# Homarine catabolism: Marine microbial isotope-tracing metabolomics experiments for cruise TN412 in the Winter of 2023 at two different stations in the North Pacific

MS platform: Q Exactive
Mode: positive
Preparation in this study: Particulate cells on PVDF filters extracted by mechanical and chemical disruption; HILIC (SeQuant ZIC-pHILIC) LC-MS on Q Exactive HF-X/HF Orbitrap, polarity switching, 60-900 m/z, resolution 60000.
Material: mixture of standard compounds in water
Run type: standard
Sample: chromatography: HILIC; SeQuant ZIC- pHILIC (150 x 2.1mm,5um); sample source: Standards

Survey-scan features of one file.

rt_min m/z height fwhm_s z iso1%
8.10 191.111 7.2e4 87 - -
8.10 106.029 6.5e4 19 - -
8.10 128.954 5.7e4 7 - -
8.10 102.055 5.1e4 24 - -
8.10 111.805 4.9e4 48 - -
8.11 91.042 5.9e4 20 - -
8.11 198.185 4.8e4 79 - -
8.13 85.077 1.7e5 8 - -
8.13 94.547 6.1e4 14 - -
8.13 116.107 5.8e4 46 - -
8.14 501.174 8.5e4 13 - -
8.14 202.039 4.4e4 12 - -
8.14 226.180 4.1e4 23 - -
8.14 112.421 3.8e4 19 - -
8.16 102.128 1.8e5 15 - -
8.16 82.538 1.2e5 33 - -
8.16 356.123 7.0e4 12 - -
8.16 216.096 5.1e4 24 - -
8.16 102.022 4.0e4 5 - -
8.17 557.184 2.1e5 11 1 32
8.17 185.027 1.5e5 18 - -
8.17 379.147 7.7e4 14 - -
8.17 256.166 6.6e4 15 - -
8.17 230.248 4.0e4 26 - -
8.17 165.051 4.0e4 16 - -
8.17 207.009 3.9e4 9 - -
8.19 174.039 9.2e4 12 - -
8.19 412.131 6.8e4 11 - -
8.19 188.059 6.6e4 6 - -
8.19 331.113 5.9e4 11 - -
8.19 241.004 4.3e4 40 - -
8.19 217.107 4.3e4 9 - -
8.19 141.066 3.8e4 26 - -
8.20 261.121 5.7e4 36 - -
8.20 168.069 4.4e4 17 - -
8.20 187.062 4.0e4 7 - -
8.20 100.051 3.3e4 15 - -
8.22 145.047 7.3e4 16 - -
8.22 217.089 4.6e4 9 - -
8.22 204.072 4.0e4 7 - -
8.22 138.049 3.2e4 11 - -
8.23 535.201 2.3e5 10 1 24
8.23 105.074 1.6e5 48 - -
8.23 153.041 1.3e5 15 - -
8.23 267.093 1.3e5 9 - -
8.23 479.192 9.7e4 12 - -
8.23 269.101 8.9e4 14 - -
8.23 372.127 7.7e4 20 - -
8.23 206.103 6.9e4 16 - -
8.23 77.039 5.5e4 23 - -
8.23 293.015 5.3e4 10 - -
8.25 326.157 1.2e5 13 - -
8.26 271.033 1.5e5 10 - -
8.26 561.216 5.2e4 12 - -
8.26 482.121 3.9e4 7 - -
8.26 67.042 3.1e4 5 - -
8.26 152.545 2.7e4 9 - -
8.28 110.035 1.7e5 15 - -
8.28 231.029 1.3e5 13 - -
8.28 583.198 1.2e5 13 1 30
8.28 423.183 4.1e4 10 - -
8.28 155.107 3.3e4 16 - -
8.29 228.232 5.7e4 42 - -
8.29 140.107 3.6e4 48 - -
8.29 172.097 3.1e4 27 - -
8.31 170.970 1.0e5 12 - -
8.31 315.158 8.7e4 37 - -
8.31 190.002 6.3e4 10 - -
8.31 163.076 3.7e4 35 - -
8.31 196.081 3.5e4 26 - -
8.31 257.267 3.1e4 29 - -
8.31 171.138 3.0e4 11 - -
8.31 135.067 2.6e4 7 - -
8.32 208.013 2.7e4 5 - -
8.34 123.067 1.3e5 5 - -
8.34 137.082 1.2e5 13 - -
8.34 136.087 8.8e4 9 - -
8.34 269.089 5.3e4 7 - -
8.34 163.098 4.2e4 13 - -
8.34 118.123 3.3e4 51 - -
8.34 244.118 3.3e4 23 - -
8.34 129.066 3.0e4 34 - -
8.35 229.995 4.5e4 6 - -
8.35 76.040 3.8e4 21 - -
8.35 236.113 3.7e4 8 - -
8.37 397.182 2.0e5 20 - -
8.37 113.046 1.1e5 24 - -
8.37 60.058 3.8e4 7 - -
8.38 231.098 1.9e5 35 - -
8.38 141.114 3.7e4 45 - -
8.38 119.084 2.7e4 11 - -
8.38 228.123 2.6e4 26 - -
8.40 105.070 1.6e5 12 - -
8.40 95.050 7.8e4 31 - -
8.40 291.069 4.8e4 11 - -
8.40 98.985 3.9e4 36 - -
8.43 527.189 9.4e4 22 - -
8.43 399.109 5.1e4 25 - -
8.43 398.185 4.2e4 17 - -
8.43 222.113 3.9e4 27 - -
8.43 97.040 3.6e4 37 - -
8.43 63.064 3.1e4 9 - -
8.43 114.055 2.6e4 7 - -
8.45 332.074 6.6e4 17 - -
8.45 279.159 4.3e4 46 - -
8.45 111.039 3.7e4 26 - -
8.45 297.049 3.6e4 33 - -
8.45 160.023 3.2e4 21 - -
8.45 310.311 2.9e4 13 - -
8.46 112.087 1.0e5 12 3 30
8.46 355.171 7.1e4 19 - -
8.46 609.212 7.0e4 18 - -
8.46 356.080 5.8e4 12 - -
8.46 336.326 5.0e4 109 - -
8.46 112.062 4.6e4 18 - -
8.46 338.082 4.0e4 13 - -
8.46 149.117 3.7e4 10 - -
8.46 329.280 3.6e4 22 - -
8.48 353.936 4.8e4 39 - -
8.48 101.026 3.5e4 15 - -
8.48 153.139 3.0e4 19 - -
8.49 339.176 2.6e5 20 1 18
8.49 250.051 1.2e5 18 - -
8.49 367.208 4.6e4 14 - -
8.49 226.053 4.0e4 27 - -
8.49 115.076 3.1e4 12 - -
8.49 445.166 2.8e4 16 - -
8.51 352.172 1.2e5 26 - -
8.51 357.114 8.5e4 16 - -
8.51 234.185 4.9e4 40 - -
8.51 198.124 3.2e4 24 - -
8.51 112.076 3.1e4 13 - -
8.51 96.056 3.0e4 13 - -
8.51 168.044 2.6e4 10 - -
8.52 72.081 1.4e5 13 - -
8.52 62.982 3.2e4 22 - -
8.54 105.074 1.4e5 6 - -
8.54 304.248 3.9e4 12 - -
8.54 115.095 3.8e4 28 - -
8.54 290.269 3.7e4 47 - -
8.54 103.051 2.6e4 14 - -
8.55 223.097 3.4e4 21 - -
8.55 503.085 2.7e4 14 - -
8.55 373.092 2.7e4 7 - -
8.57 120.973 5.0e4 22 - -
8.57 383.400 4.3e4 33 - -
8.57 126.092 4.1e4 24 - -
8.57 108.081 3.2e4 48 - -
8.57 116.002 3.1e4 21 - -
8.57 154.086 2.6e4 11 - -
8.57 195.975 2.6e4 14 - -
8.58 341.104 4.5e4 25 - -
8.58 159.031 4.4e4 19 - -
8.58 392.288 3.5e4 29 - -
8.58 236.113 3.3e4 9 - -
8.60 312.041 1.3e5 33 - -
8.60 165.067 1.3e5 31 - -
8.60 274.057 9.3e4 25 - -
8.60 383.218 4.8e4 25 - -
8.60 338.056 4.5e4 30 - -
8.60 109.102 3.9e4 27 - -
8.60 152.082 3.4e4 20 - -
8.60 294.952 3.0e4 10 - -
8.62 259.148 3.7e4 31 - -
8.62 144.077 3.3e4 33 - -
8.62 340.348 3.3e4 29 - -
8.62 423.183 2.6e4 15 - -
8.63 105.074 1.3e5 18 - -
8.63 248.170 4.2e4 51 - -
8.63 277.088 3.7e4 24 - -
8.65 105.070 1.4e5 7 - -
8.65 396.037 2.8e4 16 - -
8.65 60.058 2.7e4 8 - -
8.66 219.048 3.6e4 16 - -
8.68 186.944 3.5e4 24 - -
8.69 237.987 4.1e4 26 - -
8.69 195.123 3.4e4 15 - -
8.69 90.526 2.7e4 9 - -
8.69 141.091 2.6e4 10 - -
8.72 354.099 3.6e4 22 - -
8.74 127.073 9.3e4 63 - -
8.74 128.954 5.1e4 55 - -
8.74 93.045 2.9e4 10 - -
8.75 355.136 7.7e4 15 - -
8.75 94.546 6.5e4 6 - -
8.75 226.180 3.9e4 26 - -
8.75 142.055 3.4e4 27 - -
8.75 67.042 3.0e4 21 - -
8.77 102.092 2.3e5 67 - -
8.77 302.146 9.7e4 9 - -
8.77 509.161 8.5e4 12 - -
8.77 329.280 3.1e4 16 - -
8.77 127.112 2.9e4 15 - -
8.78 282.049 1.0e5 10 - -
8.78 267.155 9.7e4 18 - -
8.78 494.074 9.3e4 14 - -
8.78 184.046 5.7e4 20 - -
8.78 325.161 5.1e4 17 - -
8.78 97.029 4.5e4 20 - -
8.78 215.088 3.8e4 18 - -
